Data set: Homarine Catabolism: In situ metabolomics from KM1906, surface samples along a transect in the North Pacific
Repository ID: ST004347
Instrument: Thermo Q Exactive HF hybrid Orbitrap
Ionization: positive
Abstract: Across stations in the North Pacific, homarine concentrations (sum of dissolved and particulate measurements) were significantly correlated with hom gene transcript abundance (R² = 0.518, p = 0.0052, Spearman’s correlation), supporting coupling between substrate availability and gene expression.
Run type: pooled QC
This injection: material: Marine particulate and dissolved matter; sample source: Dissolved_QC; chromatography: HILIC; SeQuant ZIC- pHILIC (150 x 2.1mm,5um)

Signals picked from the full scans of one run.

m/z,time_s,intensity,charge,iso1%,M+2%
114.055,352,2.7e4,-,-,-
222.149,352,2.6e4,-,-,-
322.910,352,2.4e4,-,-,-
275.233,352,2.2e4,-,-,-
195.027,353,7.9e4,-,-,-
300.202,353,2.5e4,-,-,-
231.123,353,2.5e4,-,-,-
272.259,353,2.2e4,-,-,-
216.196,354,4.1e4,-,-,-
210.930,354,2.4e4,-,-,-
239.149,354,2.3e4,-,-,-
278.269,354,2.3e4,-,-,-
269.211,354,2.3e4,-,-,-
424.363,354,2.3e4,-,-,-
163.148,354,2.3e4,-,-,-
242.158,354,2.1e4,-,-,-
200.237,354,1.8e4,-,-,-
191.164,355,2.6e4,-,-,-
228.123,356,2.9e4,-,-,-
425.267,356,2.8e4,-,-,-
160.133,356,2.4e4,-,-,-
359.205,356,2.2e4,-,-,-
411.990,356,2.2e4,-,-,-
399.359,356,2.0e4,-,-,-
304.248,356,1.9e4,-,-,-
415.212,357,2.6e4,-,-,-
150.113,357,2.5e4,-,-,-
322.295,357,2.3e4,-,-,-
240.232,357,2.0e4,-,-,-
140.071,357,1.8e4,-,-,-
432.239,358,2.1e4,-,-,-
709.516,359,3.7e4,-,-,-
108.045,359,3.4e4,-,-,-
332.280,359,2.4e4,-,-,-
213.113,359,2.3e4,-,-,-
381.384,359,2.3e4,-,-,-
62.044,359,1.9e4,-,-,-
124.112,359,1.8e4,-,-,-
227.201,359,3.0e4,-,-,-
208.021,359,2.1e4,-,-,-
213.149,360,2.0e4,-,-,-
229.073,361,1.8e4,-,-,-
117.111,362,2.9e4,-,-,-
183.010,362,2.4e4,-,-,-
318.301,362,2.1e4,-,-,-
170.154,363,3.1e4,-,-,-
65.027,363,2.3e4,-,-,-
424.363,363,2.1e4,-,-,-
236.952,363,2.0e4,-,-,-
173.129,364,3.1e4,-,-,-
361.185,364,2.5e4,-,-,-
139.112,364,2.1e4,-,-,-
153.128,364,1.9e4,-,-,-
184.002,364,1.8e4,-,-,-
288.253,365,2.8e4,-,-,-
68.050,365,2.5e4,-,-,-
96.056,365,2.1e4,-,-,-
216.096,366,2.6e4,-,-,-
115.076,366,2.3e4,-,-,-
149.117,366,1.9e4,-,-,-
381.384,367,2.1e4,-,-,-
278.203,367,1.9e4,-,-,-
140.034,368,7.4e4,-,-,-
245.981,368,6.7e4,-,-,-
428.276,368,2.5e4,-,-,-
98.061,368,2.0e4,-,-,-
157.142,368,2.0e4,-,-,-
121.101,368,1.9e4,-,-,-
180.175,368,1.8e4,-,-,-
287.007,370,5.8e4,-,-,-
182.118,370,2.1e4,-,-,-
437.346,372,2.6e4,-,-,-
97.065,372,2.6e4,-,-,-
140.054,372,2.5e4,-,-,-
203.184,372,2.5e4,-,-,-
108.081,372,2.3e4,-,-,-
344.299,372,2.3e4,-,-,-
151.112,372,2.2e4,-,-,-
394.353,372,2.1e4,-,-,-
227.529,372,2.0e4,-,-,-
190.957,372,1.9e4,-,-,-
219.048,372,1.8e4,-,-,-
123.081,373,2.5e4,-,-,-
369.429,373,2.4e4,-,-,-
358.234,373,2.3e4,-,-,-
260.151,373,1.9e4,-,-,-
269.057,374,2.9e4,-,-,-
218.212,374,2.8e4,-,-,-
163.148,375,2.5e4,-,-,-
206.140,375,2.5e4,-,-,-
248.164,375,2.0e4,-,-,-
370.296,375,2.0e4,-,-,-
240.232,375,2.0e4,-,-,-
158.097,375,1.9e4,-,-,-
437.374,375,1.9e4,-,-,-
200.238,375,1.8e4,-,-,-
447.348,377,1.9e4,-,-,-
126.055,377,5.8e4,-,-,-
355.369,377,2.8e4,-,-,-
299.258,377,2.3e4,-,-,-
208.021,377,2.2e4,-,-,-
154.123,377,1.9e4,-,-,-
170.997,377,1.9e4,-,-,-
198.113,377,1.9e4,-,-,-
154.050,378,4.5e4,-,-,-
71.069,378,2.1e4,-,-,-
255.232,379,1.9e4,-,-,-
162.009,380,2.3e4,-,-,-
239.150,380,1.9e4,-,-,-
371.327,381,4.3e4,-,-,-
216.160,381,2.8e4,-,-,-
190.957,381,2.1e4,-,-,-
271.166,381,2.0e4,-,-,-
189.149,381,2.0e4,-,-,-
217.061,381,2.0e4,-,-,-
262.144,382,3.6e4,-,-,-
202.144,382,2.8e4,-,-,-
482.406,382,2.1e4,-,-,-
278.903,382,1.9e4,-,-,-
117.066,382,1.8e4,-,-,-
350.327,384,2.3e4,-,-,-
128.071,384,2.1e4,-,-,-
202.217,384,1.8e4,-,-,-
306.181,385,1.8e4,-,-,-
380.338,385,1.8e4,-,-,-
294.952,385,1.8e4,-,-,-
141.034,386,2.2e4,-,-,-
143.082,387,2.8e4,-,-,-
202.964,387,2.7e4,-,-,-
93.070,387,2.1e4,-,-,-
332.280,387,1.9e4,-,-,-
166.966,388,2.6e4,-,-,-
141.091,388,2.0e4,-,-,-
240.232,389,2.3e4,-,-,-
190.964,389,1.9e4,-,-,-
322.296,389,1.9e4,-,-,-
216.123,390,2.5e4,-,-,-
111.081,390,2.4e4,-,-,-
260.151,390,2.4e4,-,-,-
424.363,390,2.1e4,-,-,-
186.149,390,2.0e4,-,-,-
125.096,391,3.0e4,-,-,-
188.092,391,2.5e4,-,-,-
204.066,391,2.3e4,-,-,-
184.108,392,2.8e4,-,-,-
223.084,392,2.5e4,-,-,-
437.375,392,2.2e4,-,-,-
185.154,392,2.2e4,-,-,-
278.212,392,1.9e4,-,-,-
140.986,393,2.1e4,-,-,-
229.072,393,1.9e4,-,-,-
157.097,393,1.8e4,-,-,-
258.279,393,2.5e4,-,-,-
235.081,393,2.0e4,-,-,-
210.930,394,2.6e4,-,-,-
337.330,394,2.0e4,-,-,-
202.108,394,1.9e4,-,-,-
96.056,395,4.8e4,-,-,-
85.051,395,4.8e4,-,-,-
110.072,395,3.4e4,-,-,-
121.040,395,3.1e4,-,-,-
216.066,395,2.8e4,-,-,-
84.056,395,2.7e4,-,-,-
70.041,395,2.7e4,-,-,-
111.067,395,2.4e4,-,-,-
91.042,395,2.3e4,-,-,-
208.118,395,2.2e4,-,-,-
144.081,395,2.1e4,-,-,-
208.181,395,2.0e4,-,-,-
220.170,395,2.0e4,-,-,-
105.070,396,2.7e4,-,-,-
251.223,396,2.2e4,-,-,-
420.333,396,2.1e4,-,-,-
460.270,396,2.1e4,-,-,-
108.045,396,2.0e4,-,-,-
141.066,396,1.9e4,-,-,-
399.892,396,1.9e4,-,-,-
126.092,397,2.7e4,-,-,-
141.091,397,2.3e4,-,-,-
188.966,397,2.3e4,-,-,-
185.117,397,2.0e4,-,-,-
156.150,398,3.2e4,-,-,-
135.117,398,2.4e4,-,-,-
166.086,398,2.2e4,-,-,-
159.031,398,2.1e4,-,-,-
148.039,398,2.0e4,-,-,-
139.075,398,1.9e4,-,-,-
258.040,398,1.9e4,-,-,-
681.484,398,1.8e4,-,-,-
153.077,399,2.4e4,-,-,-
123.965,399,2.3e4,-,-,-
411.989,399,1.9e4,-,-,-
354.337,400,4.3e4,-,-,-
84.045,400,2.2e4,-,-,-
151.112,400,1.9e4,-,-,-
117.066,400,1.9e4,-,-,-
162.113,401,4.3e4,-,-,-
131.082,402,2.3e4,-,-,-
90.056,402,2.1e4,-,-,-
359.205,402,2.0e4,-,-,-
180.066,402,2.0e4,-,-,-
181.159,402,1.9e4,-,-,-
153.066,403,2.6e4,-,-,-
318.301,403,2.1e4,-,-,-
111.081,403,1.8e4,-,-,-
244.118,404,2.5e4,-,-,-
174.185,404,1.9e4,-,-,-
124.112,405,2.3e4,-,-,-
168.066,405,2.2e4,-,-,-
123.081,405,2.2e4,-,-,-
294.952,405,2.1e4,-,-,-
122.060,405,2.0e4,-,-,-
286.117,405,1.9e4,-,-,-
248.164,405,1.9e4,-,-,-
432.239,405,1.8e4,-,-,-
149.117,406,2.2e4,-,-,-
193.134,408,3.1e4,-,-,-
178.050,408,2.5e4,-,-,-
299.258,408,2.3e4,-,-,-
112.040,408,2.3e4,-,-,-
664.461,408,2.2e4,-,-,-
213.113,408,2.0e4,-,-,-
202.217,408,2.0e4,-,-,-
228.123,408,2.0e4,-,-,-
251.223,409,2.5e4,-,-,-
182.191,409,2.3e4,-,-,-
71.069,409,2.1e4,-,-,-
136.076,409,2.1e4,-,-,-
159.157,409,2.0e4,-,-,-
460.270,409,1.9e4,-,-,-
234.918,410,2.8e4,-,-,-
231.134,410,2.7e4,-,-,-
133.105,410,2.4e4,-,-,-
401.887,410,2.3e4,-,-,-
124.076,410,2.1e4,-,-,-
89.060,410,3.1e4,-,-,-
208.181,410,2.8e4,-,-,-
184.133,410,2.6e4,-,-,-
316.188,410,1.8e4,-,-,-
126.075,411,2.9e4,-,-,-
217.107,412,3.7e4,-,-,-
382.877,412,2.2e4,-,-,-
170.997,412,2.1e4,-,-,-
327.078,412,2.0e4,-,-,-
197.129,412,1.8e4,-,-,-
208.021,412,1.8e4,-,-,-
411.990,413,2.3e4,-,-,-
72.045,414,2.1e4,-,-,-
344.316,414,2.0e4,-,-,-
278.212,414,1.9e4,-,-,-
198.113,415,2.6e4,-,-,-
415.212,415,2.4e4,-,-,-
137.107,416,2.3e4,-,-,-
165.139,416,2.2e4,-,-,-
148.097,417,4.5e4,-,-,-
107.967,417,2.2e4,-,-,-
384.110,417,2.1e4,-,-,-
127.076,417,2.1e4,-,-,-
139.018,417,2.0e4,-,-,-
222.113,417,2.0e4,-,-,-
121.102,417,1.9e4,-,-,-
229.073,417,1.9e4,-,-,-
151.144,418,2.2e4,-,-,-
145.979,418,2.0e4,-,-,-
183.102,419,2.6e4,-,-,-
108.081,419,2.3e4,-,-,-
322.295,419,2.2e4,-,-,-
302.306,419,1.9e4,-,-,-
332.280,419,1.9e4,-,-,-
294.076,420,4.2e4,-,-,-
133.134,420,3.0e4,-,-,-
226.108,420,2.8e4,-,-,-
141.091,420,2.3e4,-,-,-
126.092,420,2.0e4,-,-,-
200.128,420,1.8e4,-,-,-
139.030,421,8.9e4,-,-,-
140.046,421,4.1e4,-,-,-
99.038,421,3.4e4,-,-,-
117.066,421,3.0e4,-,-,-
262.238,421,2.5e4,-,-,-
63.064,421,2.1e4,-,-,-
224.111,421,2.1e4,-,-,-
113.071,421,2.0e4,-,-,-
116.035,422,5.3e4,-,-,-
98.024,422,5.2e4,-,-,-
334.311,422,2.7e4,-,-,-
168.066,422,2.5e4,-,-,-
521.359,422,2.5e4,-,-,-
154.072,422,2.4e4,-,-,-
272.150,422,2.2e4,-,-,-
212.033,422,2.1e4,-,-,-
127.112,422,1.9e4,-,-,-
130.050,423,5.2e4,-,-,-
191.053,423,4.1e4,-,-,-
99.025,423,4.1e4,-,-,-
226.211,423,2.8e4,-,-,-
155.118,423,2.6e4,-,-,-
131.082,423,2.6e4,-,-,-
432.388,423,2.6e4,-,-,-
229.073,423,2.5e4,-,-,-
187.144,423,2.4e4,-,-,-
132.077,423,2.2e4,-,-,-
200.165,423,2.2e4,-,-,-
227.201,423,1.9e4,-,-,-
189.066,423,6.9e4,-,-,-
257.153,423,4.5e4,-,-,-
205.086,423,2.9e4,-,-,-
175.102,423,2.7e4,-,-,-
135.117,423,2.5e4,-,-,-
430.059,423,2.4e4,-,-,-
169.072,423,2.3e4,-,-,-
81.071,423,2.2e4,-,-,-
359.205,423,2.1e4,-,-,-
159.157,423,2.0e4,-,-,-
122.060,423,1.8e4,-,-,-
239.149,424,2.6e4,-,-,-
182.118,424,2.3e4,-,-,-
150.113,424,2.1e4,-,-,-
239.128,424,2.1e4,-,-,-
193.095,425,3.4e4,-,-,-
259.997,425,3.2e4,-,-,-
469.939,425,2.4e4,-,-,-
84.045,425,2.3e4,-,-,-
411.989,425,2.3e4,-,-,-
139.018,425,2.2e4,-,-,-
101.060,426,2.7e4,-,-,-
251.991,426,2.7e4,-,-,-
216.096,426,2.5e4,-,-,-
399.891,426,2.3e4,-,-,-
218.970,427,7.8e4,-,-,-
242.125,427,4.0e4,-,-,-
218.937,427,4.0e4,-,-,-
105.954,427,3.5e4,-,-,-
355.368,427,3.4e4,-,-,-
244.118,427,3.2e4,-,-,-
154.086,427,2.9e4,-,-,-
180.102,427,2.6e4,-,-,-
437.346,427,2.2e4,-,-,-
157.097,428,7.1e4,-,-,-
199.169,428,5.4e4,-,-,-
245.096,428,4.9e4,-,-,-
115.964,428,3.9e4,-,-,-
152.071,429,5.9e4,-,-,-
332.280,429,3.4e4,-,-,-
151.112,429,2.6e4,-,-,-
100.040,430,3.5e4,-,-,-
113.035,430,2.8e4,-,-,-
272.970,431,5.9e4,-,-,-
191.045,431,5.8e4,-,-,-
147.081,431,4.7e4,-,-,-
236.074,431,3.8e4,-,-,-
219.048,431,3.2e4,-,-,-
200.968,432,7.0e4,-,-,-
87.056,432,4.3e4,-,-,-
160.097,432,3.9e4,-,-,-
228.232,432,3.7e4,-,-,-
202.107,432,2.6e4,-,-,-
151.050,433,6.0e4,-,-,-
64.017,433,4.2e4,-,-,-
144.138,433,3.7e4,-,-,-
215.088,433,3.6e4,-,-,-
191.164,433,3.4e4,-,-,-
138.066,433,3.8e4,-,-,-
210.197,434,3.1e4,-,-,-
91.042,434,3.0e4,-,-,-
125.091,435,7.5e4,-,-,-
174.055,435,5.6e4,-,-,-
453.369,435,4.6e4,-,-,-
112.087,435,4.0e4,-,-,-
188.948,435,3.9e4,-,-,-
188.958,435,3.4e4,-,-,-
118.154,436,5.5e4,-,-,-
195.122,436,3.8e4,-,-,-
230.917,437,7.4e4,-,-,-
234.185,437,5.2e4,-,-,-
136.994,437,4.7e4,-,-,-
181.140,437,3.9e4,-,-,-
136.062,438,4.5e4,-,-,-
97.017,438,4.1e4,-,-,-
329.280,439,7.3e4,-,-,-
60.058,439,7.0e4,-,-,-
199.084,439,6.1e4,-,-,-
475.297,439,5.0e4,-,-,-
104.969,439,4.5e4,-,-,-
98.091,439,4.5e4,-,-,-
214.984,440,8.3e4,-,-,-
111.044,440,8.3e4,-,-,-
239.065,440,6.2e4,-,-,-
129.102,440,3.5e4,-,-,-
181.643,441,5.4e4,-,-,-
115.948,441,3.5e4,-,-,-
180.384,442,7.5e4,-,-,-
191.139,442,5.6e4,-,-,-
69.045,443,8.8e4,-,-,-
186.953,443,7.6e4,-,-,-
100.937,443,6.6e4,-,-,-
123.056,443,6.0e4,-,-,-
229.199,443,5.0e4,-,-,-
85.052,443,4.9e4,-,-,-
199.127,444,8.1e4,-,-,-
